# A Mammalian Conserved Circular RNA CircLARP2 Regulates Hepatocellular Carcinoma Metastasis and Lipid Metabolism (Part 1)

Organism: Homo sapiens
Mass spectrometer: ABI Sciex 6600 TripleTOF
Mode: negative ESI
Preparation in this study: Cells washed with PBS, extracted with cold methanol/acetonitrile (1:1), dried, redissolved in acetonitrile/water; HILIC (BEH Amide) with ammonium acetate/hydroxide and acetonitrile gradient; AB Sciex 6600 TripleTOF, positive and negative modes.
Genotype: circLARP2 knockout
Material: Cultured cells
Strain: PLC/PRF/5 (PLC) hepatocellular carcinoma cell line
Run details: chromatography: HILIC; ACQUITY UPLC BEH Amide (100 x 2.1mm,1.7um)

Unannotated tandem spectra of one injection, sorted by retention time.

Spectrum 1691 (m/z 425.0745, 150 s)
strong (>50%):
92.939; 287.134
medium (10-50%):
61.991; 287.143

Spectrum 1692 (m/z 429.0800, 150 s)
strong (>50%):
61.988; 192.046
medium (10-50%):
59.010; 74.010; 288.147

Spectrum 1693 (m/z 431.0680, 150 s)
strong (>50%):
59.015; 192.052; 74.005
medium (10-50%):
174.050; 192.062; 289.948; 321.085

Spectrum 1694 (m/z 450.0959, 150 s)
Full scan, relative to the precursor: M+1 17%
strong (>50%):
117.958; 287.138; 61.989; 169.099; 192.044
medium (10-50%):
215.084; 253.215; 255.115; 260.074; 61.994

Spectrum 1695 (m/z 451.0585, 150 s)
strong (>50%):
192.046
medium (10-50%):
117.956; 255.229; 287.138; 61.988; 94.928; 94.978; 150.062; 152.995; 156.027

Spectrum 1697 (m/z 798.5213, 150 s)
strong (>50%):
716.522; 686.482; 253.217; 687.521; 687.532
medium (10-50%):
281.247; 686.556; 716.477; 746.574; 267.227

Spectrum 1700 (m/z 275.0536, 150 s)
strong (>50%):
162.020

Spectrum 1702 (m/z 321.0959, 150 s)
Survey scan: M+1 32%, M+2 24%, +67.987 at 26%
strong (>50%):
59.016
medium (10-50%):
46.995; 61.987; 116.928; 129.052; 148.037

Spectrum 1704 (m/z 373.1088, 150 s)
strong (>50%):
59.017; 174.058; 255.108
medium (10-50%):
61.983; 174.045; 241.071

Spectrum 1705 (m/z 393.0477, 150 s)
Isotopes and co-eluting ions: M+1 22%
strong (>50%):
192.048; 74.005
medium (10-50%):
59.013; 194.051
weak (<10%):
71.993; 171.055; 173.054; 230.126

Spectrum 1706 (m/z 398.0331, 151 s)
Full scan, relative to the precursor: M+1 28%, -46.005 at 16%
strong (>50%):
352.044
medium (10-50%):
61.990; 192.046; 271.090
weak (<10%):
61.996; 79.954; 194.049

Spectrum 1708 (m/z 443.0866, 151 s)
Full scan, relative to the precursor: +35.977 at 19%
strong (>50%):
192.052; 74.007
medium (10-50%):
397.021; 193.044; 289.094; 302.039; 396.990

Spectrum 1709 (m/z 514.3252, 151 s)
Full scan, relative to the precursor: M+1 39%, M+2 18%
strong (>50%):
61.988
medium (10-50%):
192.048; 352.055; 397.016; 470.262

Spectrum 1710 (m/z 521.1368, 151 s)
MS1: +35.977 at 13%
strong (>50%):
192.048
medium (10-50%):
165.056; 61.989; 74.004; 171.053; 193.044; 380.082; 436.278

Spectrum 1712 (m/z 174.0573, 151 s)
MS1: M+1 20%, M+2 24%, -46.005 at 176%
strong (>50%):
114.947
medium (10-50%):
114.934

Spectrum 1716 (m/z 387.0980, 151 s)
strong (>50%):
74.009
medium (10-50%):
171.056; 59.012; 74.021; 128.045; 169.099; 209.095; 255.110

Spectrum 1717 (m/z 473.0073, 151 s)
strong (>50%):
116.927; 249.999; 255.113
medium (10-50%):
74.007; 130.086; 174.052; 192.046; 232.008

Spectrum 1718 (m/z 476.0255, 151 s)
strong (>50%):
119.950; 192.050; 283.256
medium (10-50%):
61.987; 250.001; 255.229; 391.044; 418.059

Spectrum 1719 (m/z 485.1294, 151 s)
strong (>50%):
192.050
medium (10-50%):
74.005; 128.007; 193.050; 289.106; 119.947

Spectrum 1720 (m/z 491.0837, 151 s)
strong (>50%):
153.000; 192.046; 290.012
medium (10-50%):
128.005; 255.108; 281.042; 289.097; 387.075

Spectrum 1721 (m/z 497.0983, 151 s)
strong (>50%):
192.046
medium (10-50%):
74.010; 141.026; 171.056; 174.056; 323.105; 339.133

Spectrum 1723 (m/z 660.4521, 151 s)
strong (>50%):
253.206; 171.100; 227.205; 478.280
medium (10-50%):
199.132; 327.225; 478.258; 478.298; 506.314

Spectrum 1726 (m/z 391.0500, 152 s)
strong (>50%):
192.052; 74.010
weak (<10%):
171.060; 158.054; 289.094

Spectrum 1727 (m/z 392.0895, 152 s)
strong (>50%):
192.048; 193.050
medium (10-50%):
74.008
weak (<10%):
57.979; 59.016; 71.987; 75.006; 171.051; 224.068; 250.006

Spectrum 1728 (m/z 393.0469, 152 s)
strong (>50%):
192.046
medium (10-50%):
74.010; 171.056; 61.987; 194.038; 75.997; 193.044; 194.057; 252.000

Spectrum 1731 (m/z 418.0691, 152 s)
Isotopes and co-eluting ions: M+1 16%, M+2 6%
strong (>50%):
192.048
medium (10-50%):
74.007; 61.991
weak (<10%):
171.060; 277.022; 289.101; 71.992; 158.990

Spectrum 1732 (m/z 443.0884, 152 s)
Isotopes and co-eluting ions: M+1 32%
strong (>50%):
192.048
medium (10-50%):
74.007
weak (<10%):
171.055; 61.987; 158.063; 277.017; 350.020; 397.018; 87.006; 174.056

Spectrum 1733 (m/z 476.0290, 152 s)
strong (>50%):
119.946; 192.050
medium (10-50%):
61.989; 171.060; 279.220; 418.070; 120.956; 152.995; 277.033; 279.229

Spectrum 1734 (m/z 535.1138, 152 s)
strong (>50%):
192.048
medium (10-50%):
74.004; 179.029; 201.012; 283.245; 394.076

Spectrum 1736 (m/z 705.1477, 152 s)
strong (>50%):
192.052
medium (10-50%):
689.165; 689.490; 289.104; 548.133; 689.468; 253.217; 689.578; 548.153
weak (<10%):
74.009

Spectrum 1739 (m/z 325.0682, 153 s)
strong (>50%):
74.007; 111.023
medium (10-50%):
71.989; 80.921; 117.036; 200.051; 281.104; 59.011; 61.983; 99.004

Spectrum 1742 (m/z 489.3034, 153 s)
strong (>50%):
192.054; 194.039
medium (10-50%):
75.997; 116.927; 165.053; 193.048

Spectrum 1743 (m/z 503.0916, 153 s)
strong (>50%):
146.966; 192.048
medium (10-50%):
61.988; 78.957; 192.038; 306.249; 489.279

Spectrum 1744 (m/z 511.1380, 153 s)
strong (>50%):
192.052
medium (10-50%):
74.007; 451.336; 289.101

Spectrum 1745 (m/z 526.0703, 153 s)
strong (>50%):
192.044
medium (10-50%):
192.066; 74.010; 171.064; 193.050; 329.246
weak (<10%):
126.007; 160.834; 169.987; 174.050

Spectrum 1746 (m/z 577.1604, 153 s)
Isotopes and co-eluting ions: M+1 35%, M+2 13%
strong (>50%):
192.048
medium (10-50%):
289.099
weak (<10%):
74.005; 333.092; 171.056

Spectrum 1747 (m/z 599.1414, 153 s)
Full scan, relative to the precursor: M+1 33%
strong (>50%):
192.044
medium (10-50%):
289.099; 398.060
weak (<10%):
171.069; 243.063; 289.111; 333.074; 333.095; 74.005; 257.037

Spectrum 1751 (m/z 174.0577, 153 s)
strong (>50%):
107.037; 92.028
medium (10-50%):
61.996; 134.049; 116.050; 137.929

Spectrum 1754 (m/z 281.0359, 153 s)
strong (>50%):
110.024; 111.023
medium (10-50%):
41.998; 152.035; 200.051; 66.032; 140.034; 243.063; 59.015; 82.032

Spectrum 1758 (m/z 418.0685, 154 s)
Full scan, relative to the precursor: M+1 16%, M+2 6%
strong (>50%):
192.046
medium (10-50%):
74.007; 61.990
weak (<10%):
289.099; 171.064; 277.026; 193.056

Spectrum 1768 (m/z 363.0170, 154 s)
strong (>50%):
87.011
medium (10-50%):
110.024; 152.034; 174.011; 199.051; 229.042

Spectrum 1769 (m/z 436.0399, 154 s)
strong (>50%):
110.027
medium (10-50%):
59.015; 76.001; 78.956; 140.016; 174.061; 192.050; 194.043; 198.087; 243.999

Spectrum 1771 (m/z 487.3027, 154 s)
strong (>50%):
243.061
medium (10-50%):
110.026; 192.042; 200.049; 487.298; 74.002; 111.022; 192.054

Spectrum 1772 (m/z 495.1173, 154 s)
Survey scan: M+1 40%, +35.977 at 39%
strong (>50%):
111.023
medium (10-50%):
192.050; 271.060; 281.250; 255.236; 383.093; 495.118; 122.971; 137.987; 162.840

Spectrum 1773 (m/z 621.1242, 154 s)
strong (>50%):
271.065; 281.057; 355.067; 419.042
medium (10-50%):
146.962; 174.052; 338.978; 355.046; 377.053; 383.074

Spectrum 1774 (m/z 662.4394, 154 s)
strong (>50%):
662.432; 171.101; 192.042; 255.234; 283.263; 355.070
medium (10-50%):
168.047; 199.136; 227.202; 377.048

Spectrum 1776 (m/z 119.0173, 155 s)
strong (>50%):
59.014
weak (<10%):
47.001; 76.971

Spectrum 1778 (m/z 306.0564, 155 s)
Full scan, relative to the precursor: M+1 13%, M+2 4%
strong (>50%):
61.988

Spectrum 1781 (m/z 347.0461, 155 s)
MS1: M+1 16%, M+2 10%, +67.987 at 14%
strong (>50%):
215.002; 164.033; 175.010
medium (10-50%):
42.001; 59.010; 110.024; 111.014; 132.997; 174.009; 200.057

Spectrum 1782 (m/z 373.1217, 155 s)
strong (>50%):
129.053
medium (10-50%):
59.014; 215.016; 128.008; 241.073

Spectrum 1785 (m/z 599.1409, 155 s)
strong (>50%):
398.077
medium (10-50%):
192.044; 289.101; 257.033; 599.143; 200.055; 243.056; 326.065; 458.081; 467.078

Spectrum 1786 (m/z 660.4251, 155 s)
strong (>50%):
281.250; 171.104
medium (10-50%):
171.099; 243.063; 192.044; 192.054; 398.069; 467.105; 599.140; 165.056

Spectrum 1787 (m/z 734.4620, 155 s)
strong (>50%):
660.419
medium (10-50%):
171.108; 281.252
weak (<10%):
660.498; 661.427; 674.427; 192.048; 253.215; 271.227; 281.214

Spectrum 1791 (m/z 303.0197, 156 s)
strong (>50%):
111.020; 110.023
medium (10-50%):
200.057; 42.000; 82.032; 152.039; 243.061
weak (<10%):
66.035; 140.035; 153.033

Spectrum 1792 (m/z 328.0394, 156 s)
strong (>50%):
110.027; 111.017; 126.977; 41.997; 61.989; 140.033
medium (10-50%):
152.036; 200.051; 243.061; 42.005

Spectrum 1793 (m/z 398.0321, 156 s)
strong (>50%):
352.037
medium (10-50%):
79.959; 353.034
weak (<10%):
111.014; 125.035

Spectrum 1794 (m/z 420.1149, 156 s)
strong (>50%):
76.002; 194.045; 352.037
medium (10-50%):
61.986; 193.050; 308.094; 74.007; 111.017; 128.013; 149.096

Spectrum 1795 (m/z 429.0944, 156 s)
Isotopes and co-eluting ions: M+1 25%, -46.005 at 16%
strong (>50%):
215.004; 111.016; 317.059
medium (10-50%):
59.015; 61.993; 174.017; 192.046; 75.012; 91.057; 101.951

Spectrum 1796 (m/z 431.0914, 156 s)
strong (>50%):
192.046; 200.061; 230.045; 289.950; 317.072
medium (10-50%):
41.997; 59.008; 59.017; 111.013; 165.058

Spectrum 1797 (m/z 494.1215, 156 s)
strong (>50%):
111.022
medium (10-50%):
59.013; 270.064; 271.056; 383.096
weak (<10%):
98.006; 137.989; 160.841; 243.067; 270.050
